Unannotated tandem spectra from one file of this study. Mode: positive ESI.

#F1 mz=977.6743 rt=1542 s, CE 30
<5%: [86.0936 / 229.2044 / 185.0738 / 89.0563 / 230.2070]
5-25%: [227.1982 / 228.2016 / 283.2608]
>25%: [977.6740 / 184.0708]

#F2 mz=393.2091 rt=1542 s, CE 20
<5%: [89.0596 / 184.0732 / 329.1773 / 133.0855 / 71.0853 / 195.1226 / 294.3156 / 57.0697]
>25%: [393.2094]

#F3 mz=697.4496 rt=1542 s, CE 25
5-25%: [178.2298 / 59.0493 / 283.2729 / 371.1492]
>25%: [311.2826 / 311.3062 / 69.0457 / 184.0782 / 184.0678 / 515.3952 / 86.0975 / 89.0611 / 283.2538 / 515.3460]

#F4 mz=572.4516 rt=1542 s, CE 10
<5%: [133.0861 / 447.2585 / 509.3834 / 177.1122 / 339.2895 / 291.2320 / 527.3941 / 321.2788 / 335.2587 / 89.0599 / 529.3722 / 221.1383 / 510.3870 / 131.0702 / 230.1467]
5-25%: [229.1435]
>25%: [572.4516]

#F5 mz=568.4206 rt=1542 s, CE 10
<5%: [184.0731]
>25%: [568.4205]

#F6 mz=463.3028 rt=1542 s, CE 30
<5%: [171.1374]
>25%: [463.3028]

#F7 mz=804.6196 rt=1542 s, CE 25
5-25%: [273.2115 / 184.0781 / 147.0838 / 177.1068 / 175.1010 / 149.0996 / 184.0677 / 221.1452 / 247.2138 / 247.1970 / 335.2451 / 221.1311]
>25%: [177.1168 / 291.2210 / 291.2423 / 87.0455 / 71.0853 / 89.0576 / 85.1025 / 165.0951 / 57.0705 / 417.3545 / 417.3908 / 131.0731 / 209.1232 / 121.0672 / 209.1106 / 273.2308]

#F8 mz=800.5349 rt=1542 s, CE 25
<5%: [185.0769 / 133.0862 / 186.0781 / 86.0966 / 146.9820 / 178.2277 / 87.0440 / 185.1537 / 85.1011 / 71.0855 / 305.9806 / 177.1118]
5-25%: [184.0734]
>25%: [800.5358]

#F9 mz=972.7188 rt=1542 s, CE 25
5-25%: [228.2028]
>25%: [227.1995]

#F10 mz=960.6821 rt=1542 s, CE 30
<5%: [87.0441 / 184.0734]
5-25%: [89.0598 / 133.0859 / 310.2821]
>25%: [309.2787]

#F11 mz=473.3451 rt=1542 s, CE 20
<5%: [316.1834 / 165.0906 / 456.3402 / 147.1012 / 455.3365 / 87.0437 / 177.1119 / 121.0645 / 103.0387 / 209.1171 / 71.0853 / 205.1431 / 85.1008 / 57.0696 / 131.0700]
5-25%: [315.1802 / 133.0858 / 89.0596]
>25%: [473.3442]

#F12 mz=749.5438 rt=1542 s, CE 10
<5%: [253.1076 / 185.0770 / 390.2771 / 661.4929]
5-25%: [133.0861 / 177.1123]
>25%: [184.0735 / 749.5462]

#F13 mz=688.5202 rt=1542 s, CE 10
<5%: [670.5318 / 184.0705 / 133.0833 / 87.0409 / 175.0937 / 177.1093 / 671.4927 / 131.0673 / 504.3083 / 530.3759 / 671.4864]
5-25%: [503.3049]
>25%: [688.5184]

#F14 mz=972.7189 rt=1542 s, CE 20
<5%: [271.2255]
5-25%: [228.2024]
>25%: [227.1991]

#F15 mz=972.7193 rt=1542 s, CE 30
5-25%: [228.2024]
>25%: [227.1991]

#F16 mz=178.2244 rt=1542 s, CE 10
<5%: [89.0596 / 136.0747]
5-25%: [137.9875 / 137.9641 / 114.9714 / 119.0854]
>25%: [155.9746 / 137.0821]

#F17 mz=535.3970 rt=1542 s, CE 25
5-25%: [340.2538 / 219.1355]
>25%: [339.2504 / 535.3970]

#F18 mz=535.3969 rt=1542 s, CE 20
<5%: [184.0731 / 219.1354]
5-25%: [340.2536]
>25%: [339.2503 / 535.3970]

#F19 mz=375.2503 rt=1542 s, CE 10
<5%: [335.1680]
>25%: [375.2505]

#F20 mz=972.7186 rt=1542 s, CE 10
<5%: [359.2771]
5-25%: [227.1984]
>25%: [972.7185]

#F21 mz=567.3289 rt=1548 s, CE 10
<5%: [441.3212 / 315.1795]
>25%: [567.3312]

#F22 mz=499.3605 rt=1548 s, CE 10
<5%: [359.2058]
>25%: [499.3604]

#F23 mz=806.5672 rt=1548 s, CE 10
<5%: [747.4928]
5-25%: [184.0722]
>25%: [806.5662]

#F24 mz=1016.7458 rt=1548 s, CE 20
<5%: [271.2262]
5-25%: [228.2032]
>25%: [227.1999]

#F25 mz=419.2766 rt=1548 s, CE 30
<5%: [293.1355 / 86.0953 / 163.0146]
>25%: [419.2769]

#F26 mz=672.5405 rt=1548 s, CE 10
<5%: [459.2786 / 656.5173 / 184.0708 / 530.3756 / 403.2312 / 133.0829]
5-25%: [655.5134 / 529.3724]
>25%: [672.5384]

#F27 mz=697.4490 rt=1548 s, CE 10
<5%: [283.2610 / 184.0709 / 573.4840]
>25%: [697.4511]

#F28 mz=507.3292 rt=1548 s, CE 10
<5%: [506.4931]
5-25%: [507.3646]
>25%: [507.3288 / 506.3602]

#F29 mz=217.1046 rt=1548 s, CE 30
<5%: [153.9368 / 172.9555 / 114.9713 / 174.1277 / 80.9475 / 135.9261 / 176.9528 / 119.0852 / 157.1010]
>25%: [217.1047]

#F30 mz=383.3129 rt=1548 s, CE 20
<5%: [184.0734 / 327.0778]
>25%: [383.3121]

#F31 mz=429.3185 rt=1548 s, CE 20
<5%: [271.1539 / 360.0287 / 165.0907 / 91.0569 / 89.0594 / 184.0730 / 133.0856 / 87.0437 / 167.0550 / 272.1572 / 411.3262 / 341.0175]
5-25%: [359.0282]
>25%: [429.3184]

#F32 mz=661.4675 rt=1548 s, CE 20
<5%: [222.0890]
>25%: [184.0734]

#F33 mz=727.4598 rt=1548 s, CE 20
<5%: [337.2728 / 390.2761 / 338.2762 / 667.4858]
5-25%: [184.0723]
>25%: [727.4596]

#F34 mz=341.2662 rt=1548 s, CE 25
<5%: [301.0751 / 103.0391 / 87.0442 / 89.0598 / 283.2631 / 91.0575 / 133.0860 / 276.8749]
>25%: [341.2663]

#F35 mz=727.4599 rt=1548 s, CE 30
<5%: [184.0716 / 146.9800 / 337.2723]
>25%: [727.4598]

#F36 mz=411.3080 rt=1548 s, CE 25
>25%: [411.3082]

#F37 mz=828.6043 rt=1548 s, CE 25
<5%: [146.9818 / 86.0965 / 177.1122]
5-25%: [89.0598 / 133.0860 / 310.2821]
>25%: [309.2788 / 184.0734]

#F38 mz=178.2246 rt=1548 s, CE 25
<5%: [93.0698 / 105.0697 / 111.9683 / 96.0555 / 110.0711 / 129.9788 / 169.0062 / 67.0542]
5-25%: [127.9798 / 155.9747 / 145.9903 / 119.0855 / 132.9587 / 95.0855 / 109.9692 / 137.9875 / 55.9344 / 81.0699 / 97.0396 / 68.0494 / 120.0555 / 155.0000 / 136.0748 / 150.9957 / 121.1011]
>25%: [137.0821 / 95.0604 / 114.9715]

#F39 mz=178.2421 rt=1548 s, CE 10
<5%: [137.9874 / 161.0822 / 138.1025]
5-25%: [155.9747 / 137.9642 / 113.9637 / 136.0869 / 161.1324]
>25%: [137.0822]

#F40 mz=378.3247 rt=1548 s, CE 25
<5%: [185.0768 / 72.0806 / 251.2563 / 95.0855 / 57.0697 / 237.2409 / 86.0962]
5-25%: [236.2372 / 264.2684 / 337.1830]
>25%: [184.0732 / 250.2528]

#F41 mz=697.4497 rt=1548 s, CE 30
<5%: [83.0853 / 311.2952 / 81.0696 / 188.0082 / 86.0961 / 109.1010 / 85.1009 / 69.0695 / 573.4878]
5-25%: [283.2629 / 89.0594 / 133.0856 / 310.2819 / 71.0853 / 551.5036 / 57.0695 / 95.0854]
>25%: [697.4534 / 146.9814 / 184.0731 / 309.2788]

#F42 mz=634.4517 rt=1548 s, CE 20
5-25%: [335.2577 / 307.2994 / 87.0437 / 95.0850 / 165.0906 / 81.0694 / 71.0850 / 282.2791 / 97.1008 / 615.6264 / 617.4263 / 266.2840 / 109.1006 / 131.0697 / 247.2056 / 83.0850 / 69.0694 / 85.1007 / 283.2824 / 121.1008 / 67.0538]
>25%: [184.0729 / 264.2682 / 133.0855 / 265.2717 / 89.0593 / 291.2314 / 177.1119]

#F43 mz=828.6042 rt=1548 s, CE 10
<5%: [89.0598 / 310.2821 / 177.1123 / 441.3578 / 353.3053]
5-25%: [811.5782 / 133.0860]
>25%: [828.6110 / 309.2788 / 184.0734]

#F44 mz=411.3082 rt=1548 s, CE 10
<5%: [271.1538 / 389.1993 / 371.1880 / 343.1948 / 345.2095 / 178.2297]
>25%: [411.3079]

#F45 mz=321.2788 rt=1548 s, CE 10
<5%: [299.0618 / 263.2369 / 245.2263 / 95.0854 / 281.0506 / 281.1042 / 109.1011]
>25%: [321.2785]

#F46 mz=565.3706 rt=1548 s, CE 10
<5%: [564.4375 / 564.5057 / 565.3324]
>25%: [565.3719]

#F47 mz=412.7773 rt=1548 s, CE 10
<5%: [338.2084 / 321.2104]
5-25%: [337.2049 / 320.1977 / 360.2209]
>25%: [412.7773 / 319.1943]

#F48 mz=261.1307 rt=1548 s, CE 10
<5%: [261.2210]
>25%: [261.1308]

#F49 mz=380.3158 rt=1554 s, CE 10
<5%: [184.0733 / 339.1827]
>25%: [380.3158]

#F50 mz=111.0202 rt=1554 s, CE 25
<5%: [83.0604 / 100.0110 / 108.9584 / 65.0386 / 55.0542 / 90.9477]
5-25%: [77.9988 / 111.0203 / 82.0652 / 96.0094]
>25%: [88.0043 / 87.0041 / 97.0096]

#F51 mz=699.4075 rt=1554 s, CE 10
<5%: [573.3986]
>25%: [699.4061]

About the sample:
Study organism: Homo sapiens
Title: Recurrent unidentified spectra of human plasma (consensus spectra)
